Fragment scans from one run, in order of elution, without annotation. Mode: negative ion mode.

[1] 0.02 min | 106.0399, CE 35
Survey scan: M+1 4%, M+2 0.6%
[59.9953,1]; [64.0180,11]; [65.0133,15]; [79.0289,1]; [106.0398,100]

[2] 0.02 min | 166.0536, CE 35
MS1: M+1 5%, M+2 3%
[79.9561,49]; [80.9640,4]; [166.0535,100]

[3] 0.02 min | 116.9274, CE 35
[73.0282,1]; [90.0085,4]; [99.9246,20]; [116.9274,100]

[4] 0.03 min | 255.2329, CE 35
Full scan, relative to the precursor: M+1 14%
[255.2329,100]

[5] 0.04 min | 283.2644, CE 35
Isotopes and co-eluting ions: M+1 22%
[219.1207,1]; [283.2643,100]

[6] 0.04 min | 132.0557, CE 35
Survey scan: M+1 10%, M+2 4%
[50.0024,4]; [64.0180,8]; [65.0133,20]; [67.0289,74]; [77.0132,6]; [81.0446,22]
[91.0289,92]; [93.0002,4]; [105.0446,36]; [132.0556,100]

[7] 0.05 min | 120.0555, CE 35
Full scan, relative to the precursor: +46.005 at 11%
[61.9871,7]; [65.0132,3]; [72.9952,1]; [79.0289,5]; [93.0082,1]; [105.0320,2]
[120.0555,100]

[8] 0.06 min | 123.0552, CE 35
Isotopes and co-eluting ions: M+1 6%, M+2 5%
[56.9946,9]; [58.0286,20]; [64.0181,10]; [65.0133,8]; [81.0446,100]; [82.0286,34]
[82.0399,12]; [96.0443,8]; [123.0553,69]

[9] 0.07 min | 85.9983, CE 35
[50.0494,1]; [61.8980,1]; [61.9592,1]; [70.0141,1]; [85.9984,100]

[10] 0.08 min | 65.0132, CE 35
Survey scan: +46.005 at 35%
[64.0054,3]; [64.9690,1]; [65.0133,100]

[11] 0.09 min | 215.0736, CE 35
[65.9570,10]; [66.9648,22]; [92.0494,3]; [93.0527,4]; [142.9964,4]; [143.9998,5]
[144.0080,5]; [147.0998,9]; [149.1155,13]; [215.0736,100]

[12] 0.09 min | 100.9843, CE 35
[50.0635,18]; [56.9946,100]; [58.0286,37]; [60.9919,67]; [74.9141,19]; [74.9925,21]

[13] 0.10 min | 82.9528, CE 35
[66.9580,5]; [82.9529,100]

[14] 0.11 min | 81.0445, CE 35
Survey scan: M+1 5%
[64.0180,6]; [65.0133,20]; [81.0446,100]

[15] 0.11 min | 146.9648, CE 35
[61.9871,100]; [105.0445,1]; [119.0241,1]; [146.9647,1]

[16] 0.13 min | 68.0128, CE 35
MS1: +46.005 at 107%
[50.0024,33]; [53.0749,1]; [58.9963,1]; [65.9973,3]; [68.0129,100]

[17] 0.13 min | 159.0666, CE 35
[61.9871,45]; [65.0133,53]; [78.9176,100]; [90.0083,11]; [91.0289,17]; [106.0399,35]
[118.0398,23]; [119.0476,16]; [132.0556,52]; [159.0666,79]

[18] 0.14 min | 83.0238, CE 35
[66.9581,80]; [83.0239,100]

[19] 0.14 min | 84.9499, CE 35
[68.9550,5]; [84.9499,100]

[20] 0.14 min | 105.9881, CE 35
[59.9953,100]; [64.0180,54]; [65.0133,70]; [105.9881,11]

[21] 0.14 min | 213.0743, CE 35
[63.9612,10]; [64.9690,21]; [92.0493,3]; [93.0526,3]; [136.0427,3]; [141.0005,3]
[142.0041,4]; [147.0998,8]; [149.1154,11]; [213.0779,100]

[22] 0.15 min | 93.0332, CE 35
[65.0133,5]; [65.0385,2]; [65.9973,3]; [66.0086,1]; [66.0167,1]; [66.0338,1]
[73.0102,4]; [74.9896,1]; [78.9275,1]; [93.0333,100]

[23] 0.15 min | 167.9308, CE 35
[61.9871,79]; [81.9519,13]; [82.9529,100]; [153.0059,1]; [167.9307,3]

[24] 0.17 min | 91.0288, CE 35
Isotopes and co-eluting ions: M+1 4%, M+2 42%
[50.0024,25]; [58.9930,1]; [59.9660,3]; [64.0180,5]; [65.0135,2]; [65.9942,1]
[71.8771,1]; [74.9895,17]; [75.9609,3]; [91.0289,100]

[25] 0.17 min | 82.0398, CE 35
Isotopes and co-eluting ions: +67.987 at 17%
[55.0176,2]; [64.0181,5]; [65.9973,9]; [66.0086,8]; [66.0167,2]; [66.9580,17]
[82.0398,100]

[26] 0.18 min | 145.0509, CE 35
[63.0086,3]; [64.0181,7]; [65.0133,8]; [77.0132,8]; [82.9415,4]; [99.0802,5]
[100.9248,6]; [118.0399,100]; [145.0509,43]

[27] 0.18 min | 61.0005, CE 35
[60.9918,100]

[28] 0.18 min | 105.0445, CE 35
[59.9953,21]; [64.0180,30]; [65.0133,4]; [65.8833,2]; [105.0446,100]

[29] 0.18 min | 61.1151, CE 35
[60.9919,100]

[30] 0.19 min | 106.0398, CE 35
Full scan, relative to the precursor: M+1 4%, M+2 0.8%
[59.9953,20]; [64.0180,10]; [65.0133,15]; [79.0289,1]; [106.0399,100]

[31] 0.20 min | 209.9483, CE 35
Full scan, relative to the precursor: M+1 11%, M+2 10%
[61.9871,50]; [63.9613,21]; [64.9690,22]; [92.0491,11]; [141.0005,100]; [146.0964,4]
[156.0116,69]; [156.0558,5]; [183.0670,10]; [209.9483,23]

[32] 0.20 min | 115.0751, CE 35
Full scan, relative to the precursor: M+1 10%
[71.0125,5]; [71.0489,9]; [73.0394,12]; [75.0451,5]; [82.0225,4]; [90.0367,4]
[97.9300,19]; [115.0753,100]

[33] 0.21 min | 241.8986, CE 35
[61.9871,100]; [75.0064,25]; [102.8627,20]; [107.9896,21]; [122.1422,24]; [178.1161,27]
[197.8441,24]

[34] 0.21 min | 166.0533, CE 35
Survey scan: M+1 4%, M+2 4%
[79.9561,49]; [80.9640,4]; [166.0535,100]

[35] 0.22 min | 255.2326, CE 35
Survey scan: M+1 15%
[255.2327,100]

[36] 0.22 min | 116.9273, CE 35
[73.0282,1]; [90.0086,2]; [99.9246,21]; [116.9274,100]

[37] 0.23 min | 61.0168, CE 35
[60.9919,100]

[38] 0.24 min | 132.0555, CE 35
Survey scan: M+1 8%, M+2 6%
[50.0024,6]; [64.0180,9]; [65.0134,16]; [67.0290,66]; [77.0133,8]; [81.0446,21]
[91.0289,100]; [93.0003,6]; [105.0447,28]; [132.0556,90]

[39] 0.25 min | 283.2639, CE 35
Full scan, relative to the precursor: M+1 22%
[283.2642,100]

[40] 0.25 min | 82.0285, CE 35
[64.0180,5]; [65.9955,2]; [65.9972,9]; [66.0086,12]; [66.0166,3]; [66.9580,16]
[82.0286,100]

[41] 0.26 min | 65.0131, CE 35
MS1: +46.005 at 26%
[64.0054,2]; [64.9690,1]; [65.0133,100]

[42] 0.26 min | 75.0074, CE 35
[57.3589,4]; [59.9660,16]; [64.1821,3]; [69.5640,4]; [72.9918,6]; [75.0075,100]

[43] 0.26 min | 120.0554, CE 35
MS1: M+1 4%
[61.9871,4]; [65.0133,3]; [74.9408,1]; [79.0290,5]; [86.0330,1]; [93.0084,2]
[105.0321,2]; [120.0556,100]

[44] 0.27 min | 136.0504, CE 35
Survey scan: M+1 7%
[63.9612,20]; [65.0134,19]; [94.0400,17]; [106.0400,21]; [118.0401,41]; [136.0505,100]

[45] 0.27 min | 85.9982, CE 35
[68.9713,1]; [81.0662,1]; [81.0930,1]; [85.9984,100]

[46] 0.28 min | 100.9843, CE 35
[56.9946,100]; [58.0286,26]; [60.9590,19]; [60.9918,40]; [65.0149,18]; [65.9833,22]
[77.0956,19]; [84.9499,22]

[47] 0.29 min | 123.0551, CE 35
[56.9946,22]; [58.0286,20]; [64.0181,14]; [65.0131,8]; [81.0446,100]; [82.0286,31]
[82.0398,7]; [82.9530,6]; [96.0443,6]; [123.0553,62]

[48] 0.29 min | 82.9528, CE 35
[66.9580,6]; [82.9529,100]

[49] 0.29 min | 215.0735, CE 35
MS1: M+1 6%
[65.9570,10]; [66.9648,24]; [93.0527,5]; [138.0384,3]; [142.9964,4]; [143.9997,4]
[144.0080,4]; [147.0999,9]; [149.1155,14]; [215.0736,100]

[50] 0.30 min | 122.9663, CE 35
[56.9946,25]; [58.0287,17]; [59.9842,10]; [64.0181,13]; [65.0134,9]; [81.0446,100]
[82.0285,27]; [82.0399,7]; [82.9529,15]; [96.0444,9]

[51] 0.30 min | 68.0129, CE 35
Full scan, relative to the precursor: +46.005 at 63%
[50.0024,33]; [65.9973,3]; [68.0129,100]

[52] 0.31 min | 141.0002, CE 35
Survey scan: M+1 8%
[54.9761,6]; [60.0362,5]; [63.9612,36]; [74.9925,100]; [82.9527,6]; [107.0655,6]
[125.0045,6]; [141.0006,41]

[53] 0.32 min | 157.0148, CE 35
[65.0133,10]; [74.9927,6]; [78.9722,6]; [89.0133,6]; [90.9701,27]; [92.0494,16]
[93.0527,61]; [115.0291,11]; [130.0401,45]; [157.0153,100]

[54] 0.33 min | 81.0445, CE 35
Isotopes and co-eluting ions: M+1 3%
[64.0181,5]; [65.0133,18]; [81.0446,100]

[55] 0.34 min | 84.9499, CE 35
[68.9551,5]; [84.9500,100]

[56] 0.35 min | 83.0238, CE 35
[66.9580,61]; [83.0238,100]

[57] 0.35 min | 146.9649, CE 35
[61.9871,100]; [65.9510,1]; [82.0396,1]; [105.0445,2]; [119.0235,1]

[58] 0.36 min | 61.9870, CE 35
[61.9871,100]; [61.9951,16]

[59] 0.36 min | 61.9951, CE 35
[61.9871,100]; [61.9951,16]

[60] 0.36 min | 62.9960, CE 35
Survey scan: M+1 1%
[60.9919,1]; [62.9961,100]

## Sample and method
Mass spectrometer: Q Exactive
Study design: Stable-isotope probing of natural marine microbial communities from Puget Sound seawater spiked with 13C7,15N-labelled homarine. Particulate samples were collected over a time course (0 to 96 hours) to track homarine degradation products, with unamended seawater as control.
Sample: treatment: 13C7,15N-labelled homarine; latitude and longitude as deposited: 48.15 N, 123.01 W; material: marine particulate matter on filter; setting: Puget Sound seawater, 8 m depth, summer; method: HILIC negative mode DDA; time: 12 hours; dose: 90 nM
Project: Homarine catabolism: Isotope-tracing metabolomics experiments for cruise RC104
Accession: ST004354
